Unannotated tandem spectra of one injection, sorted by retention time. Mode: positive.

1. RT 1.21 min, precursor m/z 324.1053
strong, > 20 %: 294.1785; 324.1052. weak, ≤ 20 %: 61.0112; 163.0389; 197.9093; 228.9281; 245.9307; 246.9383; 263.9418; 295.1815.

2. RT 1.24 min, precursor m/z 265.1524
strong, > 20 %: 265.1520. weak, ≤ 20 %: 61.0111; 64.9475; 64.9512; 79.0217; 142.9502; 150.9515; 155.0713; 186.9405; 205.9268.

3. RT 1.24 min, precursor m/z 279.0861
strong, > 20 %: 123.0443; 145.0648; 147.0440; 161.0596; 173.0597; 185.0597; 197.0597; 201.0548; 215.0703; 219.0652.

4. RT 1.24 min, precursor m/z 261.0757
strong, > 20 %: 121.0287; 145.0649; 147.0441; 171.0440; 173.0597; 187.0754; 197.0598; 201.0546; 215.0703; 219.0651.

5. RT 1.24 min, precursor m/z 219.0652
strong, > 20 %: 145.0648; 173.0598; 175.0389. weak, ≤ 20 %: 131.0492; 147.0441; 159.0066; 159.0440; 163.0390; 174.0630; 219.0651.

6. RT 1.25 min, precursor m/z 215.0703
strong, > 20 %: 119.0493; 145.0648; 147.0441; 159.0804; 169.0645; 173.0598; 185.0596; 187.0753; 197.0597; 215.0702.

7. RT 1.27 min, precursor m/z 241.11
strong, > 20 %: 84.9602; 162.9735; 180.9841; 181.0858; 192.0781. weak, ≤ 20 %: 102.9706; 177.0543; 182.0892; 195.1019; 223.0967.

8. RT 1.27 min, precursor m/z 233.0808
strong, > 20 %: 123.0442; 133.0646; 145.0648; 157.0650; 159.0805; 161.0597; 173.0598; 185.0598; 187.0753; 197.0595.

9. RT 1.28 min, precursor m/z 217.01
strong, > 20 %: 157.0109. weak, ≤ 20 %: 61.0113; 93.0339; 119.0493; 120.0524; 139.0002; 146.0677; 175.0387; 187.0755; 217.0140.

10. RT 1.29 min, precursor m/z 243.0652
strong, > 20 %: 119.0493; 197.0596. weak, ≤ 20 %: 114.0916; 145.0647; 147.0440; 173.0596; 184.0519; 198.0629; 215.0702; 243.0650.

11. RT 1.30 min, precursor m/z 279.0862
strong, > 20 %: 145.0648; 147.0440; 149.0234; 161.0596; 173.0597; 197.0597; 201.0547; 215.0702; 219.0648. weak, ≤ 20 %: 187.0757.

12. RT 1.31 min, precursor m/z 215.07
strong, > 20 %: 119.0493; 145.0647; 147.0440; 159.0805; 169.0643; 187.0753; 197.0599; 215.0701. weak, ≤ 20 %: 173.0596; 185.0599.

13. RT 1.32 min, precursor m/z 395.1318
strong, > 20 %: 147.0439; 221.0805; 232.0706; 395.1307. weak, ≤ 20 %: 50.9820; 148.0470; 185.0417; 217.0470; 233.0790; 364.1100.

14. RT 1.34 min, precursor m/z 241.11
strong, > 20 %: 84.9601; 162.9734; 180.9841; 181.0857; 192.0779. weak, ≤ 20 %: 177.0546; 180.0778; 182.0891; 195.1015; 223.0966.

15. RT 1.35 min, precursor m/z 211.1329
strong, > 20 %: 95.0495; 151.0754; 155.0702. weak, ≤ 20 %: 99.0444; 101.0237; 109.0651; 133.1013; 151.1116; 179.0702; 193.1224.

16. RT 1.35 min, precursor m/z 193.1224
strong, > 20 %: 99.0444; 105.0702; 133.1012; 135.0804; 147.1168; 151.1117; 165.1274; 175.1116; 193.1222. weak, ≤ 20 %: 107.0858.

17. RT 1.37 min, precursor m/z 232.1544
strong, > 20 %: 114.0916; 214.1439. weak, ≤ 20 %: 55.0550; 69.0705; 96.0811; 101.0600; 115.0758; 115.0949; 132.1020; 215.1450.

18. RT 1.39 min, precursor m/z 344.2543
strong, > 20 %: 114.0915; 227.1752. weak, ≤ 20 %: 89.0601; 96.0811; 115.0949; 131.1179; 228.1591; 244.2017; 326.2436; 327.2254.

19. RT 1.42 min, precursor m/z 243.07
strong, > 20 %: 119.0493; 197.0596; 215.0701. weak, ≤ 20 %: 84.9602; 145.0645; 147.0438; 173.0596; 184.0516; 198.0626; 201.0544.

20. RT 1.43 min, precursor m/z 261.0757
strong, > 20 %: 73.0289; 145.0648; 147.0440; 171.0439; 173.0598; 187.0753; 189.0548; 197.0597; 201.0547; 215.0701.

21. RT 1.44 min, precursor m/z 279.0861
strong, > 20 %: 145.0648; 147.0441; 149.0232; 161.0597; 173.0596; 187.0754; 197.0597; 201.0548; 215.0701; 219.0656.

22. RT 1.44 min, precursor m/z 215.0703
strong, > 20 %: 119.0493; 145.0647; 147.0439; 159.0804; 169.0644; 173.0598; 187.0753; 197.0596; 215.0700. weak, ≤ 20 %: 185.0595.

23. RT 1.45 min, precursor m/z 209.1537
strong, > 20 %: 95.0495; 99.0443; 153.0909. weak, ≤ 20 %: 71.0497; 107.0858; 133.1012; 151.1118; 185.9280; 203.9381; 209.1533.

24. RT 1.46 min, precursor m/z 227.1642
strong, > 20 %: 93.0703; 95.0495; 99.0442; 99.0809; 107.0858; 115.0755; 133.1012; 151.1115; 153.0909; 167.0036.

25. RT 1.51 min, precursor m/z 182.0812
strong, > 20 %: 81.0704; 108.0810; 125.0598; 126.0551; 126.0914; 136.0757; 154.0861; 164.0705; 182.0811. weak, ≤ 20 %: 79.0547.

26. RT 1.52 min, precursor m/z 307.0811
strong, > 20 %: 133.0648; 147.0440; 161.0596; 173.0597; 189.0545; 191.0338; 201.0546; 215.0702. weak, ≤ 20 %: 199.0754; 229.0494.

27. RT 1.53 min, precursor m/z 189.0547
strong, > 20 %: 133.0649; 161.0597; 189.0546. weak, ≤ 20 %: 105.0702; 134.0682; 144.9472; 147.0440; 162.0630; 171.0437; 171.0555.

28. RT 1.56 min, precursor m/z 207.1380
strong, > 20 %: 85.0289; 123.1169; 149.0961; 207.1379. weak, ≤ 20 %: 109.1015; 121.1013; 125.0598; 147.1168; 184.9691; 189.1274.

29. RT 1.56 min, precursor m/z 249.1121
strong, > 20 %: 129.0700; 131.0856; 159.0804; 161.0960; 187.0753; 189.0909; 204.0780; 231.1014; 249.1119. weak, ≤ 20 %: 157.0647.

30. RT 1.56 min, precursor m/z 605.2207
strong, > 20 %: 427.1359; 443.1674; 605.2205. weak, ≤ 20 %: 185.0414; 275.0892; 397.1265; 411.1425; 428.1399; 442.1600; 444.1722.

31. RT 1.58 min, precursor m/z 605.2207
strong, > 20 %: 427.1349; 442.1586; 443.1669; 444.1709; 605.2200. weak, ≤ 20 %: 185.0414; 249.1117; 411.1399; 428.1389; 435.1222.

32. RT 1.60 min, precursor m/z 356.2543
strong, > 20 %: 114.0915. weak, ≤ 20 %: 85.0652; 96.0811; 113.0599; 115.0948; 131.1179; 190.1225; 208.1331; 227.1752; 244.2016.

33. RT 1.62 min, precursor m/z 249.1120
strong, > 20 %: 129.0700; 131.0856; 159.0804; 161.0960; 187.0751; 189.0908; 204.0780; 231.1017; 234.0524; 249.1118.

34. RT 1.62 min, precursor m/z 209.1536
strong, > 20 %: 95.0495; 107.0858; 121.1013; 125.0962; 149.0959; 151.1116; 153.0909; 191.1428; 203.9384; 209.1534.

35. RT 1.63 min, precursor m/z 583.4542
strong, > 20 %: 114.0915; 209.1646; 227.1751; 244.2017; 322.2484; 340.2586; 357.2858; 453.3430; 470.3705; 583.4531.

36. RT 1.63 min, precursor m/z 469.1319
strong, > 20 %: 317.0840; 469.1305. weak, ≤ 20 %: 114.0912; 175.0359; 185.0422; 229.0685; 318.0872; 337.0890; 402.9032; 437.1062.

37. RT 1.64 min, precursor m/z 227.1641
strong, > 20 %: 107.0857; 121.1014; 125.0962; 149.0960; 149.1322; 153.0909. weak, ≤ 20 %: 69.0340; 109.1013; 114.0915; 133.1011.

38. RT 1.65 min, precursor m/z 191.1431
strong, > 20 %: 107.0858; 121.1013; 133.1012; 135.0804; 149.0960; 173.1325; 191.1429. weak, ≤ 20 %: 131.0856; 147.1168; 149.1323.

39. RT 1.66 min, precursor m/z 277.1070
strong, > 20 %: 69.0341; 95.0495; 97.0652; 125.0598; 137.0598; 153.0547; 157.1012; 185.0961; 203.1066; 231.1016.

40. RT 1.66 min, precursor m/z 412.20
strong, > 20 %: 412.2023. weak, ≤ 20 %: 133.1012; 161.0963; 185.0422; 203.0521; 249.1463; 257.0995; 269.0473; 291.1568; 323.0573.

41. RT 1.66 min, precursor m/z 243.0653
strong, > 20 %: 114.0917; 119.0494; 147.0441; 197.0598; 215.0703. weak, ≤ 20 %: 85.0653; 145.0649; 159.0805; 169.0647; 187.0753.

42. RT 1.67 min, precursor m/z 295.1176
strong, > 20 %: 95.0496; 137.0598; 157.1012; 159.1169; 165.0911; 175.1118; 185.0960; 187.1118; 203.1067; 231.1015.

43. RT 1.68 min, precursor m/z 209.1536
strong, > 20 %: 95.0495; 107.0859; 121.1013; 125.0962; 149.0961; 149.1324; 151.1118; 153.0910; 191.1429; 209.1536.

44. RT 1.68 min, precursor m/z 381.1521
strong, > 20 %: 381.1516. weak, ≤ 20 %: 64.0963; 93.0701; 124.0454; 135.1165; 158.9957; 185.9669; 201.0875; 229.0862; 302.0424.

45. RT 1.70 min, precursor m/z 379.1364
strong, > 20 %: 379.1360. weak, ≤ 20 %: 84.0901; 150.0140; 175.0488; 184.2026; 185.0421; 217.0832; 321.0933; 365.6607.

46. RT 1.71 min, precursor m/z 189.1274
strong, > 20 %: 145.1012; 147.1168; 156.0933; 171.1167; 189.1273. weak, ≤ 20 %: 119.0856; 133.1012; 144.9472; 159.1168; 174.1037.

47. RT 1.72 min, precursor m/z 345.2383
strong, > 20 %: 114.0915; 228.1592; 327.2274. weak, ≤ 20 %: 96.0810; 115.0756; 132.1018; 137.0595; 227.1749; 229.1629; 245.1858.

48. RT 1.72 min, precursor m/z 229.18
strong, > 20 %: 121.1013; 123.1169; 135.1169; 175.1481. weak, ≤ 20 %: 81.0704; 95.0859; 107.0859; 119.0856; 133.1012; 137.1325.

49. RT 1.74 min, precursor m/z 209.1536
strong, > 20 %: 95.0496; 107.0858; 109.1015; 121.1013; 135.0805; 149.1324; 153.0910; 191.1429; 203.9382; 209.1536.

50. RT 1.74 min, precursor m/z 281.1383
strong, > 20 %: 109.0651; 121.0650; 121.1014; 131.0855; 147.0803; 159.0804; 173.1323; 189.1273; 217.1222; 281.1377.

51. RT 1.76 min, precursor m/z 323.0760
strong, > 20 %: 147.0440; 161.0595; 189.0545; 217.0493. weak, ≤ 20 %: 133.0285; 133.0647; 161.0230; 179.0338; 187.0389; 199.0387.

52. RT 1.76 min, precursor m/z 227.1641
strong, > 20 %: 95.0495; 107.0857; 109.1014; 121.1014; 133.1013; 137.0961; 149.1325; 151.1117; 153.0908; 173.1323.

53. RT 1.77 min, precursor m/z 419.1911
strong, > 20 %: 85.0289; 95.0496; 109.1014; 119.0856; 133.1012; 137.0960; 141.0545; 161.0960; 179.1066; 197.1171.

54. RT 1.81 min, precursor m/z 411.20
strong, > 20 %: 411.1983. weak, ≤ 20 %: 59.0498; 111.0443; 167.0701; 168.0739; 173.0953; 189.0523; 201.0907; 229.0856; 249.1120.

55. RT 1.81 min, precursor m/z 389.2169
strong, > 20 %: 85.0289; 107.0858; 109.1013; 121.1013; 133.1013; 149.1327; 151.1118; 173.1325; 191.1429; 209.1536.

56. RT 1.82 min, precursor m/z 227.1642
strong, > 20 %: 95.0495; 107.0858; 109.1014; 121.1014; 133.1012; 137.0961; 149.1324; 151.1117; 173.1324; 191.1430.

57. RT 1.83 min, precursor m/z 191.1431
strong, > 20 %: 105.0701; 107.0858; 121.1012; 131.0856; 133.1012; 135.0804; 145.1011; 147.1169; 173.1323; 191.1429.

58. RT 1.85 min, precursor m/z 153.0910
strong, > 20 %: 95.0495. weak, ≤ 20 %: 69.0341; 97.0288; 107.0858; 109.0651; 111.0807; 125.0962; 130.9665; 148.9769; 153.0910.

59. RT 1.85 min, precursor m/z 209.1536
strong, > 20 %: 95.0495; 99.0444; 153.0909. weak, ≤ 20 %: 71.0497; 107.0857; 133.1011; 135.0804; 151.1115; 191.1429; 209.1534.

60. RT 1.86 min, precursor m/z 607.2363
strong, > 20 %: 189.0520; 445.1830; 607.2358. weak, ≤ 20 %: 190.0585; 299.0548; 429.1522; 430.1580; 444.1765; 446.1872; 517.0641.

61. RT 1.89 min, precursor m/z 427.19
strong, > 20 %: 427.1938. weak, ≤ 20 %: 183.1385; 201.0368; 202.0412; 203.0539; 207.0997; 247.1306; 248.1345; 265.1410; 398.1855.

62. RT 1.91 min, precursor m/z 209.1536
strong, > 20 %: 83.0496; 95.0495; 107.0858; 121.1013; 125.0962; 151.1118; 153.0909; 191.1429; 203.9383; 209.1535.

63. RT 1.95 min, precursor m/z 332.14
strong, > 20 %: 237.0547; 332.1394. weak, ≤ 20 %: 169.0833; 185.0421; 187.0179; 189.0336; 205.0286; 223.0388; 227.0857; 291.1020.

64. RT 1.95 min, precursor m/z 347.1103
strong, > 20 %: 65.8953; 98.9755; 219.0173; 237.0282. weak, ≤ 20 %: 59.0500; 65.8922; 100.9916; 191.0362; 201.0059; 314.3456.

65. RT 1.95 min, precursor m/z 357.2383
strong, > 20 %: 85.0653; 114.0916; 208.1331; 228.1592. weak, ≤ 20 %: 96.0811; 113.0599; 132.1019; 190.1226; 227.1752; 245.1857.

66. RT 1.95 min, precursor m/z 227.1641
strong, > 20 %: 69.0705; 71.0498; 81.0704; 93.0703; 95.0859; 99.0443; 107.0858; 109.1015; 121.1012; 125.0962.

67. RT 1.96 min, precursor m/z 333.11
strong, > 20 %: 205.0287; 223.0392; 237.0547. weak, ≤ 20 %: 159.0230; 187.0180; 189.0337; 201.0700; 219.0439; 227.0857; 291.1012.

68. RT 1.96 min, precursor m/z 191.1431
strong, > 20 %: 107.0858; 121.1013; 131.0856; 133.1013; 135.0804; 149.0961; 173.1324; 191.1429. weak, ≤ 20 %: 105.0702; 147.1166.

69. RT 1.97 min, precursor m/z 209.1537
strong, > 20 %: 93.0703; 107.0858; 109.1014; 121.1013; 125.0962; 133.1012; 149.1324; 151.1117; 191.1429; 209.1534.

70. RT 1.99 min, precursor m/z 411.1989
strong, > 20 %: 411.1982. weak, ≤ 20 %: 59.0498; 66.0368; 145.1013; 159.0806; 165.0540; 171.0797; 179.0706; 187.0751; 189.0909.

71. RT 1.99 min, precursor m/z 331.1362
strong, > 20 %: 299.0182; 316.0207; 331.1360. weak, ≤ 20 %: 64.9627; 269.0800; 271.0244; 300.0224; 315.0871; 316.0902; 317.0251.

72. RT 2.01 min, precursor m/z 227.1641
strong, > 20 %: 107.0858; 109.1014; 121.1013; 151.1116; 173.1323. weak, ≤ 20 %: 99.0443; 133.1012; 137.0960; 149.1323; 191.1428.

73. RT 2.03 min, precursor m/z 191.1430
strong, > 20 %: 71.0497; 105.0702; 107.0858; 119.0857; 121.1013; 131.0856; 133.1012; 147.1168; 173.1324; 191.1429.

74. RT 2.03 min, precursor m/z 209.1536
strong, > 20 %: 107.0858; 109.0651; 109.1014; 121.1013; 133.1012; 149.1325; 163.1481; 173.1324; 191.1429; 209.1537.

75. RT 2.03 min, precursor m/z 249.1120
strong, > 20 %: 129.0701; 131.0856; 159.0804; 161.0959; 187.0753; 189.0909; 204.0781; 231.1015; 249.1120. weak, ≤ 20 %: 157.0648.

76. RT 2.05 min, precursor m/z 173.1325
strong, > 20 %: 131.0856; 145.1011; 173.1324. weak, ≤ 20 %: 105.0701; 117.0699; 119.0856; 132.0887; 143.0854; 144.0938; 158.1090.

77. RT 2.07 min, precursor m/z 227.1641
strong, > 20 %: 95.0495; 99.0808; 107.0859; 109.1015; 121.1013; 133.1012; 149.1324; 151.1117; 153.0910; 173.1324.

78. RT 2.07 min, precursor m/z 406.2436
strong, > 20 %: 121.1013; 173.1323; 191.1429; 209.1532; 227.1640. weak, ≤ 20 %: 85.0289; 109.1015; 139.1115; 149.1325; 163.1478.

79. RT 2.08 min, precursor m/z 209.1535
strong, > 20 %: 95.0495; 99.0444; 107.0858; 109.0651; 121.1013; 133.1012; 149.1325; 153.0910; 191.1429; 209.1536.

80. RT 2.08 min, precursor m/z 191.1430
strong, > 20 %: 105.0702; 107.0858; 119.0857; 121.1013; 131.0856; 133.1012; 147.1167; 149.1325; 173.1324; 191.1430.

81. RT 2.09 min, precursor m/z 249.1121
strong, > 20 %: 129.0700; 131.0856; 157.0649; 159.0804; 161.0961; 187.0753; 189.0909; 204.0780; 231.1013; 249.1120.

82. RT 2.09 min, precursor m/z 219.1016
strong, > 20 %: 131.0855; 159.0804; 174.0676; 189.0909; 201.0910; 219.1014. weak, ≤ 20 %: 141.0699; 157.0648; 159.0068; 169.0645.

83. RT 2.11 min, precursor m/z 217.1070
strong, > 20 %: 111.0443; 155.0702; 173.0808. weak, ≤ 20 %: 55.0549; 83.0496; 89.0602; 101.0601; 127.0754; 157.0109; 217.1069.

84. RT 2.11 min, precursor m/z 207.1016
strong, > 20 %: 176.0831; 207.1015. weak, ≤ 20 %: 133.0650; 147.0804; 151.0754; 161.0595; 175.0754; 177.0549; 177.0882; 192.0779.

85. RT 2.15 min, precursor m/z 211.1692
strong, > 20 %: 71.0497; 95.0859; 109.1014; 121.1013; 123.1170; 133.1010; 135.1167; 137.0959; 155.1067; 175.1479.

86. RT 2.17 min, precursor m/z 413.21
strong, > 20 %: 413.2137. weak, ≤ 20 %: 98.9757; 114.0917; 149.0962; 158.9963; 219.0174; 228.1591; 267.1264; 293.1424.

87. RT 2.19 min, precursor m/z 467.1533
strong, > 20 %: 317.0839; 467.1496. weak, ≤ 20 %: 114.0914; 127.0366; 143.0185; 265.0866; 267.1042; 275.0717; 283.0981; 426.1141.

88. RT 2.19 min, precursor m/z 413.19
strong, > 20 %: 98.9754; 114.0914; 158.9968; 203.0523; 219.0178; 267.1268; 293.1421. weak, ≤ 20 %: 232.1396; 237.0295; 269.1433.

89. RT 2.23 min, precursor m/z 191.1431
strong, > 20 %: 107.0858; 109.1016; 121.1014; 131.0856; 133.1012; 135.0805; 145.1012; 149.1326; 173.1324; 191.1429.

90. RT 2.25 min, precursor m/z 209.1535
strong, > 20 %: 95.0495; 99.0444; 153.0909. weak, ≤ 20 %: 71.0497; 96.0528; 133.1011; 151.1117; 173.1324; 191.1428; 209.1535.

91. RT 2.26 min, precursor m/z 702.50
strong, > 20 %: 702.4963. weak, ≤ 20 %: 64.4054.

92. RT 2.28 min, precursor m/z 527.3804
strong, > 20 %: 114.0916; 228.1592. weak, ≤ 20 %: 96.0811; 209.1647; 227.1750; 245.1859; 322.2483; 340.2588; 341.2426; 358.2696.

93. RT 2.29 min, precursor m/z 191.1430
strong, > 20 %: 107.0859; 109.0651; 109.1014; 121.1012; 131.0856; 133.1013; 135.0805; 173.1325; 191.1430. weak, ≤ 20 %: 95.0860.

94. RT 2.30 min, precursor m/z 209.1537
strong, > 20 %: 95.0495; 99.0444; 153.0910. weak, ≤ 20 %: 107.0858; 109.0651; 133.1012; 135.0805; 151.1117; 191.1429; 209.1531.

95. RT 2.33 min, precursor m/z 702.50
strong, > 20 %: 702.4963. weak, ≤ 20 %: 59.0327; 63.9285; 111.0061; 114.0913; 151.9660; 174.2163; 180.9499; 315.0493; 458.6677.

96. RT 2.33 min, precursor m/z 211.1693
strong, > 20 %: 95.0495; 95.0859; 99.0807; 109.1014; 137.0960; 155.1065. weak, ≤ 20 %: 81.0703; 99.0444; 135.1168; 193.1587.

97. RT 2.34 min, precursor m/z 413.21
strong, > 20 %: 413.2140. weak, ≤ 20 %: 114.0915; 203.0529; 228.1594; 315.0502; 383.2038; 384.2065.

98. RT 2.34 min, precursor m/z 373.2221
strong, > 20 %: 85.0289; 95.0859; 99.0808; 135.1168; 155.1065; 211.1691. weak, ≤ 20 %: 95.0495; 109.1015; 137.0961; 193.1586.

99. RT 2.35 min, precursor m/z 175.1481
strong, > 20 %: 119.0856; 133.1011; 175.1480. weak, ≤ 20 %: 69.0704; 81.0703; 95.0858; 105.0701; 107.0857; 134.1044; 147.1167.

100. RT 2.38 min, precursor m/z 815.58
strong, > 20 %: 815.5804. weak, ≤ 20 %: 230.1638; 324.3780; 395.1449; 759.0948; 774.9754.

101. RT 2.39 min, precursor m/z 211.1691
strong, > 20 %: 95.0861; 109.1016; 135.1171. weak, ≤ 20 %: 99.0809; 107.0860; 119.0860; 133.1013; 137.0963; 151.1484; 175.1485.

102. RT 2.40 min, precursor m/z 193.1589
strong, > 20 %: 95.0859; 107.0858; 109.1014; 119.0857; 121.1013; 133.1011; 135.1168; 137.0961; 175.1481; 193.1587.

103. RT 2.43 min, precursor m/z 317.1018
strong, > 20 %: 97.0651; 114.0915; 121.0649; 147.0440; 165.0546; 175.0390; 193.0495; 197.0960; 201.0910; 225.0910.

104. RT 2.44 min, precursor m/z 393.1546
strong, > 20 %: 69.0341; 95.0496; 109.0651; 137.0598; 161.0598; 163.0756; 227.1064; 241.1217; 251.1073; 255.1013.

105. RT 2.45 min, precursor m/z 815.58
strong, > 20 %: 815.5808. weak, ≤ 20 %: 229.9493; 694.4177.

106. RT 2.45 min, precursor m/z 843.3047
strong, > 20 %: 415.1365; 433.1469. weak, ≤ 20 %: 155.0318; 301.1044; 357.1314; 371.1467; 387.1405; 416.1419; 434.1502.

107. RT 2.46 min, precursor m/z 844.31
strong, > 20 %: 415.1364; 433.1469; 434.1503. weak, ≤ 20 %: 65.8857; 301.1048; 357.1306; 358.1343; 371.1482; 416.1393; 435.1532.

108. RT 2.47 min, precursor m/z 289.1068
strong, > 20 %: 97.0652; 109.0651; 137.0597; 147.0440; 165.0547. weak, ≤ 20 %: 63.9384; 69.0704; 131.0854; 197.0959; 215.1066.

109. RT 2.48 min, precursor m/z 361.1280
strong, > 20 %: 69.0341; 113.0235; 137.0598; 145.1011; 157.1013; 185.0959; 201.0913; 223.1115; 241.1222; 315.1219.

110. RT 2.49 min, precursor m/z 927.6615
strong, > 20 %: 927.6614. weak, ≤ 20 %: 65.8884.

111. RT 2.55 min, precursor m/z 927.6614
strong, > 20 %: 927.6605. weak, ≤ 20 %: 64.4502; 64.4540.

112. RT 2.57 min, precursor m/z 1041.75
strong, > 20 %: 1040.7457; 1041.7482.

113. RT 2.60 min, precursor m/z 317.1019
strong, > 20 %: 121.0648; 147.0439; 149.0595; 165.0546; 175.0389; 193.0495; 197.0960; 201.0908; 225.0906; 243.1012.

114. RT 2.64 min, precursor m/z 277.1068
strong, > 20 %: 97.0651; 107.0494; 121.0649; 125.0598; 147.0803; 153.0546; 157.1010; 185.0960; 193.0858; 213.0909.

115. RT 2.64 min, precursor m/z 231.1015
strong, > 20 %: 142.0777; 147.0803; 157.1011; 161.0959; 171.0802; 185.0959; 213.0907; 231.1013. weak, ≤ 20 %: 143.0857; 175.1116.

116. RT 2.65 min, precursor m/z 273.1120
strong, > 20 %: 121.0649; 149.0596; 273.1119. weak, ≤ 20 %: 95.0495; 97.0651; 181.1011; 185.0959; 199.1117; 209.0960; 227.1064.

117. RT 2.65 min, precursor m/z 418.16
strong, > 20 %: 114.0915; 341.1358; 373.1620. weak, ≤ 20 %: 167.0704; 181.0500; 203.0522; 209.1642; 228.1590; 239.1405; 374.1641.

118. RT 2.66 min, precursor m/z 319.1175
strong, > 20 %: 95.0494; 125.0597; 137.0596; 155.0702; 165.0911; 171.0440; 177.0546; 209.0961; 217.0493; 227.1064.

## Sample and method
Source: Euphorbiaceae
Acquired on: Q-Exactive Plus
Preparation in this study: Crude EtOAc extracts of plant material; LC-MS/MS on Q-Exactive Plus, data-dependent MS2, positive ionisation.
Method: Q-Exactive Plus, ddMS2, positive mode
Setting: New Caledonia
Extract: ethyl acetate
Material: plant crude extract
Data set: New Caledonian Euphorbiaceae part2
